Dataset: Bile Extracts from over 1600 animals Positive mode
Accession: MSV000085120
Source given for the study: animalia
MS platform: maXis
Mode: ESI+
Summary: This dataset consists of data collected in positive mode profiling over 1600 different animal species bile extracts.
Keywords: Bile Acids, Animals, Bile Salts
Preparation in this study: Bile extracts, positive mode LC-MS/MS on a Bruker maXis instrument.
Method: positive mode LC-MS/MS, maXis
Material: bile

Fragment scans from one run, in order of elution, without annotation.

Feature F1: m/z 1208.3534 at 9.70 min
MZ=184.075|INT=8
MZ=745.473|INT=10
MZ=782.565|INT=7
MZ=804.551|INT=100
MZ=805.546|INT=39
MZ=806.561|INT=27
MZ=808.534|INT=7
MZ=828.561|INT=17
MZ=830.578|INT=38
MZ=831.565|INT=16

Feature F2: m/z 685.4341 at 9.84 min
MZ=685.305|INT=5
MZ=685.433|INT=100

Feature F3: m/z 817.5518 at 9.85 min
MZ=146.983|INT=16
MZ=153.141|INT=87
MZ=154.140|INT=12
MZ=184.074|INT=100
MZ=621.503|INT=11
MZ=746.474|INT=9
MZ=771.503|INT=10
MZ=772.479|INT=10
MZ=804.548|INT=21
MZ=805.530|INT=11

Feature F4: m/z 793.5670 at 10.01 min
MZ=146.983|INT=5
MZ=184.075|INT=100
MZ=185.079|INT=6
MZ=621.490|INT=5
MZ=745.485|INT=4
MZ=746.468|INT=4
MZ=782.576|INT=10
MZ=783.573|INT=3

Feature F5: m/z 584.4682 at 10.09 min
MZ=114.059|INT=100
MZ=137.094|INT=8
MZ=156.105|INT=56
MZ=157.100|INT=10
MZ=165.093|INT=47
MZ=166.101|INT=8
MZ=177.072|INT=5

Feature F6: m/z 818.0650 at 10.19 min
MZ=146.983|INT=15
MZ=184.073|INT=100
MZ=185.078|INT=6
MZ=621.472|INT=9
MZ=647.497|INT=8
MZ=745.471|INT=6
MZ=771.486|INT=11
MZ=772.496|INT=5
MZ=804.547|INT=16
MZ=808.579|INT=7

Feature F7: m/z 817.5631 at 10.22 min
MZ=146.982|INT=14
MZ=184.044|INT=13
MZ=184.073|INT=100
MZ=185.076|INT=10
MZ=647.497|INT=10
MZ=745.482|INT=10
MZ=771.494|INT=10
MZ=804.545|INT=17
MZ=805.554|INT=10
MZ=808.576|INT=9

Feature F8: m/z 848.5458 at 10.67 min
MZ=146.985|INT=83
MZ=575.508|INT=24
MZ=597.489|INT=47
MZ=598.490|INT=18
MZ=599.495|INT=18
MZ=721.476|INT=40
MZ=722.483|INT=24
MZ=780.553|INT=100
MZ=781.560|INT=46
MZ=782.556|INT=31

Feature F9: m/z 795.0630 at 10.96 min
MZ=146.983|INT=28
MZ=184.075|INT=100
MZ=185.079|INT=9
MZ=597.492|INT=6
MZ=621.480|INT=6
MZ=721.476|INT=8
MZ=745.480|INT=5
MZ=780.552|INT=16
MZ=781.554|INT=10
MZ=782.535|INT=5

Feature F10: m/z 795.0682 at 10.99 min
MZ=146.982|INT=23
MZ=184.074|INT=100
MZ=185.080|INT=8
MZ=597.488|INT=5
MZ=621.481|INT=6
MZ=721.461|INT=5
MZ=745.471|INT=6
MZ=780.552|INT=15
MZ=781.555|INT=8
MZ=782.569|INT=8

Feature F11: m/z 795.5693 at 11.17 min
MZ=146.982|INT=23
MZ=184.074|INT=100
MZ=597.477|INT=8
MZ=621.480|INT=12
MZ=622.493|INT=7
MZ=721.466|INT=7
MZ=745.473|INT=10
MZ=780.551|INT=20
MZ=781.560|INT=10
MZ=782.569|INT=12

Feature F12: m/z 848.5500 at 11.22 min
MZ=146.985|INT=92
MZ=575.503|INT=24
MZ=597.483|INT=52
MZ=598.491|INT=33
MZ=721.489|INT=51
MZ=722.494|INT=24
MZ=723.497|INT=10
MZ=780.556|INT=100
MZ=781.557|INT=39
MZ=782.571|INT=17

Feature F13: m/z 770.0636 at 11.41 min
MZ=146.984|INT=10
MZ=184.075|INT=100
MZ=185.074|INT=6
MZ=597.488|INT=6
MZ=721.471|INT=6
MZ=722.471|INT=3
MZ=758.566|INT=11
MZ=759.576|INT=4

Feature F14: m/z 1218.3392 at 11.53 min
MZ=721.475|INT=16
MZ=780.548|INT=100
MZ=781.556|INT=47
MZ=782.571|INT=32
MZ=783.569|INT=15
MZ=804.556|INT=47
MZ=805.483|INT=16
MZ=805.548|INT=18
MZ=830.574|INT=57
MZ=831.580|INT=26

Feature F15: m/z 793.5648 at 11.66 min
MZ=146.984|INT=18
MZ=184.075|INT=100
MZ=185.082|INT=9
MZ=597.485|INT=9
MZ=621.490|INT=9
MZ=721.485|INT=14
MZ=745.479|INT=8
MZ=780.554|INT=25
MZ=781.565|INT=12
MZ=782.565|INT=9

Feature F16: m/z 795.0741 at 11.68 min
MZ=146.983|INT=28
MZ=184.074|INT=100
MZ=185.079|INT=6
MZ=597.481|INT=13
MZ=621.487|INT=10
MZ=721.466|INT=9
MZ=745.465|INT=10
MZ=780.552|INT=24
MZ=781.554|INT=14
MZ=782.565|INT=9

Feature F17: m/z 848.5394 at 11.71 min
MZ=146.984|INT=88
MZ=575.505|INT=25
MZ=597.490|INT=66
MZ=598.486|INT=22
MZ=599.496|INT=12
MZ=721.474|INT=54
MZ=722.492|INT=29
MZ=780.547|INT=100
MZ=781.556|INT=48
MZ=782.572|INT=20

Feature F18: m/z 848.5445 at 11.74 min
MZ=146.984|INT=97
MZ=575.510|INT=31
MZ=597.486|INT=76
MZ=598.492|INT=28
MZ=599.490|INT=16
MZ=721.482|INT=64
MZ=722.485|INT=28
MZ=780.558|INT=100
MZ=781.561|INT=52
MZ=782.566|INT=24

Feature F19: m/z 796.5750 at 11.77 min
MZ=146.982|INT=31
MZ=184.073|INT=100
MZ=185.077|INT=8
MZ=597.486|INT=11
MZ=599.501|INT=5
MZ=613.509|INT=6
MZ=621.465|INT=5
MZ=721.466|INT=5
MZ=722.476|INT=5
MZ=780.556|INT=6

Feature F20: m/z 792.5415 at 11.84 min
MZ=146.982|INT=13
MZ=184.071|INT=100
MZ=185.077|INT=12
MZ=597.472|INT=7
MZ=621.474|INT=9
MZ=721.470|INT=8
MZ=745.470|INT=6
MZ=780.537|INT=19
MZ=781.539|INT=7
MZ=782.543|INT=6

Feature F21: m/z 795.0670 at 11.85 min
MZ=146.982|INT=19
MZ=184.073|INT=100
MZ=185.074|INT=7
MZ=597.490|INT=8
MZ=613.511|INT=8
MZ=621.486|INT=10
MZ=721.464|INT=11
MZ=745.477|INT=10
MZ=780.548|INT=29
MZ=781.561|INT=14

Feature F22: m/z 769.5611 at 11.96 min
MZ=146.983|INT=8
MZ=184.074|INT=100
MZ=185.078|INT=4
MZ=597.485|INT=7
MZ=625.518|INT=3
MZ=721.489|INT=7
MZ=758.568|INT=10
MZ=759.579|INT=5

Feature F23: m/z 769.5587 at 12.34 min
MZ=146.984|INT=9
MZ=184.075|INT=100
MZ=185.078|INT=5
MZ=597.485|INT=6
MZ=598.489|INT=3
MZ=626.522|INT=3
MZ=721.475|INT=10
MZ=722.484|INT=4
MZ=758.570|INT=13
MZ=759.573|INT=5

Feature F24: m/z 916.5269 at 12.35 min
MZ=146.984|INT=58
MZ=184.078|INT=9
MZ=575.495|INT=21
MZ=597.488|INT=39
MZ=598.493|INT=12
MZ=721.476|INT=50
MZ=722.478|INT=19
MZ=780.554|INT=100
MZ=781.554|INT=49
MZ=782.570|INT=16

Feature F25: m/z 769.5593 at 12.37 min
MZ=146.983|INT=8
MZ=184.074|INT=100
MZ=185.077|INT=7
MZ=597.486|INT=6
MZ=625.513|INT=4
MZ=721.476|INT=9
MZ=722.479|INT=4
MZ=758.568|INT=14
MZ=759.568|INT=7

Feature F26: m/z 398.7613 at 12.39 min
MZ=125.001|INT=7
MZ=163.018|INT=11
MZ=184.075|INT=7
MZ=319.194|INT=20
MZ=331.217|INT=7
MZ=337.204|INT=100
MZ=338.207|INT=21
MZ=339.211|INT=9
MZ=355.215|INT=14
MZ=360.218|INT=6

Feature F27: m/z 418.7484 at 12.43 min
MZ=125.002|INT=33
MZ=163.018|INT=96
MZ=184.077|INT=40
MZ=255.068|INT=24
MZ=333.151|INT=28
MZ=335.162|INT=74
MZ=337.179|INT=29
MZ=355.194|INT=51
MZ=359.168|INT=100
MZ=360.169|INT=25

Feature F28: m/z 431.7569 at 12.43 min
MZ=125.004|INT=51
MZ=163.016|INT=71
MZ=181.026|INT=28
MZ=184.073|INT=100
MZ=255.072|INT=28
MZ=337.188|INT=33
MZ=357.151|INT=70
MZ=359.164|INT=39
MZ=385.182|INT=79
MZ=419.249|INT=48

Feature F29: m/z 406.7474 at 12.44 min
MZ=125.002|INT=12
MZ=163.017|INT=26
MZ=181.027|INT=11
MZ=184.074|INT=17
MZ=333.150|INT=28
MZ=334.158|INT=10
MZ=335.165|INT=100
MZ=336.168|INT=25
MZ=351.161|INT=20
MZ=353.175|INT=15

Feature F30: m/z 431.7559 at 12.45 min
MZ=125.004|INT=41
MZ=163.017|INT=71
MZ=184.077|INT=43
MZ=337.204|INT=34
MZ=347.181|INT=28
MZ=357.153|INT=35
MZ=359.160|INT=26
MZ=385.185|INT=100
MZ=386.189|INT=36
MZ=419.257|INT=44

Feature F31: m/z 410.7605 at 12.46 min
MZ=125.002|INT=20
MZ=163.019|INT=33
MZ=181.028|INT=12
MZ=184.073|INT=23
MZ=337.205|INT=50
MZ=338.201|INT=12
MZ=339.219|INT=18
MZ=343.193|INT=100
MZ=344.197|INT=22
MZ=361.205|INT=55

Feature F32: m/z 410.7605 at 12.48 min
MZ=124.999|INT=14
MZ=163.016|INT=38
MZ=184.078|INT=22
MZ=337.207|INT=56
MZ=338.212|INT=12
MZ=339.219|INT=19
MZ=343.194|INT=100
MZ=344.195|INT=20
MZ=361.201|INT=38
MZ=362.207|INT=13

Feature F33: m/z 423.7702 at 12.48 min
MZ=125.001|INT=13
MZ=163.017|INT=35
MZ=331.214|INT=14
MZ=335.157|INT=13
MZ=341.180|INT=38
MZ=342.187|INT=15
MZ=343.191|INT=19
MZ=369.210|INT=100
MZ=370.217|INT=25
MZ=387.220|INT=23

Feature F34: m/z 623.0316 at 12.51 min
MZ=331.958|INT=11
MZ=393.971|INT=21
MZ=413.977|INT=11
MZ=415.970|INT=9
MZ=455.989|INT=18
MZ=475.995|INT=23
MZ=477.988|INT=36
MZ=540.007|INT=100
MZ=558.016|INT=30
MZ=623.033|INT=92

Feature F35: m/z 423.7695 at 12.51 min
MZ=125.000|INT=18
MZ=163.016|INT=29
MZ=184.078|INT=23
MZ=337.203|INT=16
MZ=341.177|INT=59
MZ=342.183|INT=19
MZ=343.192|INT=22
MZ=369.208|INT=100
MZ=370.208|INT=39
MZ=387.224|INT=14

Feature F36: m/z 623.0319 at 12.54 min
MZ=393.970|INT=28
MZ=413.965|INT=12
MZ=415.973|INT=16
MZ=455.982|INT=16
MZ=475.995|INT=20
MZ=477.987|INT=42
MZ=540.007|INT=100
MZ=541.005|INT=11
MZ=558.016|INT=32
MZ=623.032|INT=100

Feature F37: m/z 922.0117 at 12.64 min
MZ=104.113|INT=11
MZ=184.075|INT=9
MZ=478.334|INT=6
MZ=502.335|INT=13
MZ=516.856|INT=5
MZ=542.237|INT=5
MZ=575.510|INT=6
MZ=921.998|INT=100

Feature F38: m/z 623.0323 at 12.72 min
MZ=331.954|INT=12
MZ=393.970|INT=23
MZ=413.974|INT=15
MZ=415.975|INT=12
MZ=455.990|INT=18
MZ=475.992|INT=25
MZ=477.990|INT=38
MZ=540.005|INT=100
MZ=558.015|INT=31
MZ=623.034|INT=84

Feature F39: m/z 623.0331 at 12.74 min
MZ=331.955|INT=16
MZ=393.972|INT=25
MZ=413.977|INT=15
MZ=415.974|INT=12
MZ=455.985|INT=18
MZ=475.992|INT=23
MZ=477.990|INT=41
MZ=540.006|INT=100
MZ=558.018|INT=31
MZ=623.033|INT=94

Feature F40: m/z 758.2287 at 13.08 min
MZ=184.075|INT=100
MZ=185.078|INT=10
MZ=225.046|INT=11
MZ=239.095|INT=21
MZ=299.060|INT=46
MZ=300.062|INT=12
MZ=355.064|INT=12
MZ=359.031|INT=14
MZ=429.088|INT=10
MZ=503.100|INT=9

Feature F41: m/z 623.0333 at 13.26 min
MZ=331.954|INT=13
MZ=393.969|INT=22
MZ=413.977|INT=15
MZ=415.971|INT=14
MZ=455.988|INT=19
MZ=475.995|INT=25
MZ=477.990|INT=41
MZ=540.006|INT=100
MZ=558.018|INT=34
MZ=623.031|INT=93

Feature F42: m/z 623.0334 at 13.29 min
MZ=331.956|INT=10
MZ=393.970|INT=19
MZ=413.979|INT=15
MZ=415.970|INT=15
MZ=455.984|INT=20
MZ=475.994|INT=24
MZ=477.990|INT=41
MZ=540.006|INT=100
MZ=558.015|INT=36
MZ=623.032|INT=85

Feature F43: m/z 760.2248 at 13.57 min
MZ=167.060|INT=42
MZ=184.074|INT=100
MZ=225.033|INT=18
MZ=239.096|INT=19
MZ=299.061|INT=72
MZ=300.066|INT=27
MZ=355.063|INT=18
MZ=359.029|INT=49
MZ=361.024|INT=15
MZ=429.084|INT=14

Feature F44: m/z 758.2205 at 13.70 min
MZ=167.056|INT=60
MZ=225.044|INT=29
MZ=239.094|INT=41
MZ=299.061|INT=100
MZ=300.053|INT=28
MZ=355.067|INT=24
MZ=359.029|INT=60
MZ=360.025|INT=24
MZ=361.026|INT=22
MZ=415.039|INT=30

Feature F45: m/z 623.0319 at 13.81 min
MZ=331.952|INT=13
MZ=393.968|INT=26
MZ=413.975|INT=15
MZ=415.972|INT=15
MZ=455.985|INT=20
MZ=475.993|INT=22
MZ=477.989|INT=41
MZ=540.007|INT=100
MZ=558.017|INT=32
MZ=623.031|INT=81

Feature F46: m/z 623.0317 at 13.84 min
MZ=393.969|INT=24
MZ=413.976|INT=15
MZ=415.973|INT=15
MZ=455.987|INT=20
MZ=475.993|INT=23
MZ=477.990|INT=40
MZ=540.007|INT=100
MZ=541.011|INT=15
MZ=558.015|INT=33
MZ=623.031|INT=96
